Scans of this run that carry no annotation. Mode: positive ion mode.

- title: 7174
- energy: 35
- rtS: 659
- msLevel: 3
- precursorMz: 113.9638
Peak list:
72.9374/100
56.7793/12
64.3658/11
84.8683/11
107.0356/11
62.3743/11
79.9065/11
89.7371/11
53.1806/10
110.9952/10
80.9595/10
61.6918/10
103.6290/10
69.3493/10
107.4900/10
71.7228/10
56.7700/10
69.4263/10
88.1167/10
61.8702/9
59.8407/9
62.9551/9
$$$$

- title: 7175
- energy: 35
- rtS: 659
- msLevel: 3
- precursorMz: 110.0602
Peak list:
110.0604/100
105.4263/41
$$$$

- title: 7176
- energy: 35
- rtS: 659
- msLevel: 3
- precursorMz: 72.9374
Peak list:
72.9375/100
55.9346/40
50.9315/33
$$$$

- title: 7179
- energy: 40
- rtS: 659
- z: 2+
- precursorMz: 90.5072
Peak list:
56.9650/100
57.9351/88
115.9641/62
72.0812/58
178.2772/40
67.5101/30
58.5049/29
116.9724/23
120.0267/20
88.0045/19
72.9377/19
76.5153/18
69.6158/17
55.9027/17
$$$$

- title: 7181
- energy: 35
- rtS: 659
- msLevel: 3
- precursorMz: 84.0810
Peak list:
84.0809/100
56.0498/42
82.0652/7
55.0546/6
67.0543/4
$$$$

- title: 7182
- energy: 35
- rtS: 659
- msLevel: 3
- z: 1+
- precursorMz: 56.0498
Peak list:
56.0495/100
51.2629/88
54.3319/85
50.8847/82
51.3475/81
52.6085/75
$$$$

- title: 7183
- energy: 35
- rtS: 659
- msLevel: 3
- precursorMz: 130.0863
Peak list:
92.4443/100
81.2090/93
80.6865/88
63.0090/87
51.8493/86
79.0133/85
88.0419/84
66.0684/83
105.8591/81
77.7514/81
99.2360/79
64.3742/78
79.7039/78
74.4410/78
112.2155/77
71.2089/77
92.1668/77
84.5661/77
70.2663/76
55.7461/76
53.7990/76
$$$$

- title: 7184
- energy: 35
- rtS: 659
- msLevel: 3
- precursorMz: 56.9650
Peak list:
51.8340/100
50.9112/76
52.0976/74
$$$$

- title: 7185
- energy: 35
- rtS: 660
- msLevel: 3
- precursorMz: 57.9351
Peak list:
51.3164/100
54.2711/96
50.8212/92
52.4358/91
56.0999/88
$$$$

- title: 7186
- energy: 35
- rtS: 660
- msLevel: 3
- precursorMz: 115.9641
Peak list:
105.3026/100
78.8401/91
72.4967/91
95.5857/88
55.3756/88
86.6325/87
68.5488/82
74.8620/82
68.3045/78
84.5248/78
72.4094/75
107.5376/75
57.9352/75
89.4944/74
72.2267/73
102.5351/73
54.9702/72
83.2514/72
97.8640/71
74.9378/68
77.8973/58
$$$$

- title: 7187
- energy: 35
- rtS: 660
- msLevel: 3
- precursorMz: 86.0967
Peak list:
77.0833/100
71.2874/89
62.4390/87
67.4762/87
50.0637/86
59.4396/86
57.4479/81
60.6945/81
56.5874/79
75.4953/78
50.8951/76
69.6743/76
63.1091/75
54.7183/75
60.2805/73
59.7630/73
58.4866/73
65.1641/70
$$$$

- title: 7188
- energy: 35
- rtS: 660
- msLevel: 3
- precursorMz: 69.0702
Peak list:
60.8594/100
55.1609/90
53.7194/83
53.7911/80
60.0469/78
62.2591/77
60.5214/76
55.6249/76
60.5666/75
55.7015/75
53.0930/74
66.6158/72
51.1310/70
63.8887/66
51.7372/63
$$$$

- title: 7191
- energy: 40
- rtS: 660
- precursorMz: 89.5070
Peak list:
72.9373/100
55.9347/21
72.0810/19
67.4535/10
71.5734/9
$$$$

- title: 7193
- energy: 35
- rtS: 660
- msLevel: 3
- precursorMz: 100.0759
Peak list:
100.0754/100
56.0499/46
$$$$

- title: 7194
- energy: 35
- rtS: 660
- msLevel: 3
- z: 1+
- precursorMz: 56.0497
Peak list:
56.0499/100
54.6845/49
$$$$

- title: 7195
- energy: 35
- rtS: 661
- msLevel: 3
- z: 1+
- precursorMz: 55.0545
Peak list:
51.7264/100
$$$$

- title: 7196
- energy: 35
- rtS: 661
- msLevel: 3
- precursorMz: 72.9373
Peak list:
72.9377/100
57.8039/90
63.2137/85
53.0821/79
$$$$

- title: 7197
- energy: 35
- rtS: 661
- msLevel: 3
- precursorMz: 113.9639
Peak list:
60.6584/100
72.9381/72
56.0917/68
$$$$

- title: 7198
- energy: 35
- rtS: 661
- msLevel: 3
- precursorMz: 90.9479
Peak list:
53.4456/100
67.5461/99
87.7442/94
59.4888/89
53.1385/88
52.5826/83
71.2337/81
66.0256/77
65.9059/77
56.3515/75
80.9345/70
$$$$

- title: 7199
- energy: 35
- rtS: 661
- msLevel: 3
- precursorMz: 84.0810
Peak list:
82.1657/100
68.0669/90
75.6163/83
$$$$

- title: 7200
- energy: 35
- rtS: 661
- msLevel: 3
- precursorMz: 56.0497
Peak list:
52.0742/100
50.5661/100
53.6301/98
50.1106/94
51.4276/85
54.2693/83
54.1474/70
$$$$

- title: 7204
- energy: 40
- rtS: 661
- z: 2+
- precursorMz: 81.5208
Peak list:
56.9650/100
58.5049/41
67.5103/24
79.0546/11
53.0389/10
70.0127/8
79.0183/6
$$$$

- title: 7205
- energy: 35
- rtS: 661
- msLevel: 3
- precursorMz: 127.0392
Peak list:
127.0389/100
53.0391/15
113.3073/10
118.0710/9
121.4861/9
$$$$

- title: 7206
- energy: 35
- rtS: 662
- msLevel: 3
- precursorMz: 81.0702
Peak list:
53.0390/100
58.2890/84
55.5728/82
55.0880/78
$$$$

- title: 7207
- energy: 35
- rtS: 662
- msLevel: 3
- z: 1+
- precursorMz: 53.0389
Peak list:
51.0236/100
$$$$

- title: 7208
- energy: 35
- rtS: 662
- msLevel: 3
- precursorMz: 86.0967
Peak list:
86.0963/100
67.3365/19
68.0854/19
56.5139/16
75.9941/16
71.0092/15
67.2504/15
56.1132/15
75.3825/14
55.7680/14
58.1118/14
57.7181/14
69.6866/14
62.6536/13
65.2693/13
62.6464/13
$$$$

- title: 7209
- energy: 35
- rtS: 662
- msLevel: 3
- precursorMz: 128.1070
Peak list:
64.3683/100
126.5896/87
112.9951/86
101.6032/80
75.8268/76
112.5744/76
72.3444/75
115.8046/74
60.0837/74
89.5315/73
116.5336/73
93.3716/72
54.9102/72
106.0786/71
54.9481/71
68.9603/71
112.9205/71
95.4552/70
114.4437/70
71.0437/70
100.1576/70
95.5242/70
$$$$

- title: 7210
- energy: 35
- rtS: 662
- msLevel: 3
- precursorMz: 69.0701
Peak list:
65.4325/100
58.2702/94
$$$$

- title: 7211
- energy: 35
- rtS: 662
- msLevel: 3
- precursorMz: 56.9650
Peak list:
56.9648/100
$$$$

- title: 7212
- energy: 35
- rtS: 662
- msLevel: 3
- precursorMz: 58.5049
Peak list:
51.5364/100
54.1692/94
55.2026/92
54.7075/89
54.7463/86
55.8638/82
51.1949/80
53.7686/78
$$$$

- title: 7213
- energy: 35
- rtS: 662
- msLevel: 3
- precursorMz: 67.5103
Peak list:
64.4574/100
65.2928/92
57.9592/88
64.0565/85
51.7723/85
57.0643/84
65.1563/84
64.1701/83
64.7145/75
62.9757/74
56.5411/72
62.9005/69
62.6442/68
$$$$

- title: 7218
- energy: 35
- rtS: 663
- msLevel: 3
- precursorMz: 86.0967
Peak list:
80.5245/100
$$$$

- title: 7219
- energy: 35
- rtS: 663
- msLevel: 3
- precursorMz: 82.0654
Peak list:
55.0547/100
63.9625/75
$$$$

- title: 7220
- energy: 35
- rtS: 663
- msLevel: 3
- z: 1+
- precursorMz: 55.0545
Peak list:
51.6903/100
$$$$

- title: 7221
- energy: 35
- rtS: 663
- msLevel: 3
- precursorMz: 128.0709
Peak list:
51.3433/100
52.7283/98
$$$$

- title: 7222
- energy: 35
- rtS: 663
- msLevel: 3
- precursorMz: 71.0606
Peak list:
71.0605/100
56.0372/55
55.0292/45
60.4799/22
$$$$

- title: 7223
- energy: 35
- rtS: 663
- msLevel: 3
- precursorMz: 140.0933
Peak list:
62.9510/100
97.8432/99
115.9189/98
$$$$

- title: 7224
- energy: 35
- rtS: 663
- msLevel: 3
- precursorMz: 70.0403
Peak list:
64.1795/100
58.2458/98
58.3793/96
50.9989/90
54.0246/86
53.2984/86
54.1987/79
57.4443/76
54.7834/70
$$$$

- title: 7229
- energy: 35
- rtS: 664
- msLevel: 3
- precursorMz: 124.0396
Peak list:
124.0394/100
80.0494/35
78.0341/28
96.0445/11
82.3912/6
104.7078/6
74.2710/6
76.3583/5
51.1138/5
$$$$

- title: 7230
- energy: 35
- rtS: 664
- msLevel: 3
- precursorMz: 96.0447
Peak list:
96.0448/100
78.0344/19
68.0497/11
$$$$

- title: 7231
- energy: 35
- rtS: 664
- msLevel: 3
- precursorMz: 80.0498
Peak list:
80.0496/100
53.0388/14
60.7879/3
$$$$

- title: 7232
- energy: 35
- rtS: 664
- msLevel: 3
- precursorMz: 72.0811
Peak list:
72.0807/100
$$$$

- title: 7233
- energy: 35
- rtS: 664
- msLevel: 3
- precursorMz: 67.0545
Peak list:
51.0232/100
65.4915/76
52.9883/70
$$$$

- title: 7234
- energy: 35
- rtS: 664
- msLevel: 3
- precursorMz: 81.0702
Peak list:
79.0546/100
81.0702/76
68.7457/62
$$$$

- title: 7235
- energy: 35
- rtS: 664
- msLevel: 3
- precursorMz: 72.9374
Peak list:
72.9380/100
66.0692/68
56.8206/62
54.2695/62
60.1561/61
66.8406/60
69.2752/57
59.7601/57
60.7464/56
54.3148/55
50.9966/54
62.1677/54
60.0080/53
51.3683/53
54.1416/47
$$$$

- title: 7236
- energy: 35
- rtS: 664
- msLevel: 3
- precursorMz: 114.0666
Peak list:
109.1900/100
99.2498/90
52.4530/85
$$$$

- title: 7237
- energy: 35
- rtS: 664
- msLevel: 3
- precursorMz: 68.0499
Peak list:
58.0914/100
59.0533/96
62.6625/94
60.9616/93
65.6494/90
61.3065/84
53.5305/83
51.5299/79
57.2410/78
$$$$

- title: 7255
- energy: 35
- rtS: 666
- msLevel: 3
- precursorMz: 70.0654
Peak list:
70.0654/100
50.2350/9
65.9760/7
$$$$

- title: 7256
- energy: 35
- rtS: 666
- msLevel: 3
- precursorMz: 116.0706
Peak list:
57.4769/100
50.5295/92
68.4905/89
65.6844/86
101.4978/85
72.8141/85
60.2138/84
56.3283/84
62.8065/84
111.1156/84
50.3630/83
91.1866/82
53.3862/82
114.5358/82
88.7164/81
62.3177/78
93.7708/78
64.0886/78
50.0540/77
$$$$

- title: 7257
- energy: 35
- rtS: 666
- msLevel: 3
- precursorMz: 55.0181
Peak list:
51.9589/100
52.5782/86
52.9442/85
$$$$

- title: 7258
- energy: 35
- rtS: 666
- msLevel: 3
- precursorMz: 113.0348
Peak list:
99.2513/100
81.4833/98
83.0863/97
92.2867/95
93.3104/93
62.7427/92
78.5429/90
109.4936/89
74.3645/89
97.5129/89
66.4158/87
71.4707/87
58.8912/86
61.0953/84
110.9558/84
62.6912/81
62.6399/81
109.8396/80
99.0548/79
84.1852/79
106.8662/71
88.9195/65
$$$$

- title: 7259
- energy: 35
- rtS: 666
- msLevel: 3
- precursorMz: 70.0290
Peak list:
54.8249/100
$$$$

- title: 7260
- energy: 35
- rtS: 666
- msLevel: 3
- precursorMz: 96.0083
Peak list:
78.2028/100
89.6543/89
65.1731/87
75.0277/86
51.3433/85
91.1342/84
73.1978/82
63.9476/82
72.0123/81
71.5470/80
54.5317/80
77.4779/79
54.7188/79
73.4388/78
53.0228/78
52.5406/77
83.5775/77
67.5402/75
88.0460/74
88.7018/74
54.2099/74
54.0510/73
$$$$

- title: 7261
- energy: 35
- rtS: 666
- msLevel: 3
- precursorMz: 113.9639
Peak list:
72.9374/100
85.5431/16
$$$$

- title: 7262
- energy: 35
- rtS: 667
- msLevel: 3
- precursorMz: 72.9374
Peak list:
72.9373/100
55.9348/43
$$$$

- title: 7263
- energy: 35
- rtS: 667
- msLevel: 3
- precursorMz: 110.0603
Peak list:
110.0601/100
52.8559/46
50.0139/43
$$$$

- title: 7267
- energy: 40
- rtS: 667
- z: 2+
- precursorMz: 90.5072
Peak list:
56.9650/100
72.0812/92
57.9353/68
115.9645/54
178.2777/49
67.5103/43
88.0046/39
76.5153/25
98.9621/19
60.0448/17
132.7273/16
88.4239/15
180.6486/15
64.2037/14
72.9378/14
148.6411/14
75.9442/13
$$$$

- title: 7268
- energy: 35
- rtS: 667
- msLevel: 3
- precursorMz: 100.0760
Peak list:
100.0760/100
56.0497/38
57.7755/13
61.4789/12
$$$$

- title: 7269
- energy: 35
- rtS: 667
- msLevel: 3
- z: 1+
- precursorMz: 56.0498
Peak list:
56.0498/100
51.1872/38
52.3878/37
53.1534/36
51.1760/34
52.4940/32
52.2189/32
51.7052/28
51.4983/27
$$$$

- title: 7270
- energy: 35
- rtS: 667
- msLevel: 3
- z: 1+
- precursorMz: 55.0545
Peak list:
54.7162/100
$$$$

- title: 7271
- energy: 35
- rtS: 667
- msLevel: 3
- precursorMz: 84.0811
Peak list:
84.0809/100
56.0497/48
82.0655/7
55.0544/6
67.2747/4
67.0548/3
$$$$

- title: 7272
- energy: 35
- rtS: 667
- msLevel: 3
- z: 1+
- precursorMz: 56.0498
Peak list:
51.1691/100
50.8785/98
51.8917/94
51.9407/90
$$$$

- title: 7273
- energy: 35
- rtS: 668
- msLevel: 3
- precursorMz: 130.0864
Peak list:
80.9988/100
70.1475/95
$$$$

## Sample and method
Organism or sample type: Homo sapiens
Mass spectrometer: Thermo Fusion Tribrid Orbitrap
This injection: material: feces; extract: 80% methanol with 0.1% formic acid; chromatography: Reversed phase; BEH C18 column (2.1 × 100 mm, 1.7 µm particle size; ); treatment: defined diet
Study: Global profiling for human feces
Accession: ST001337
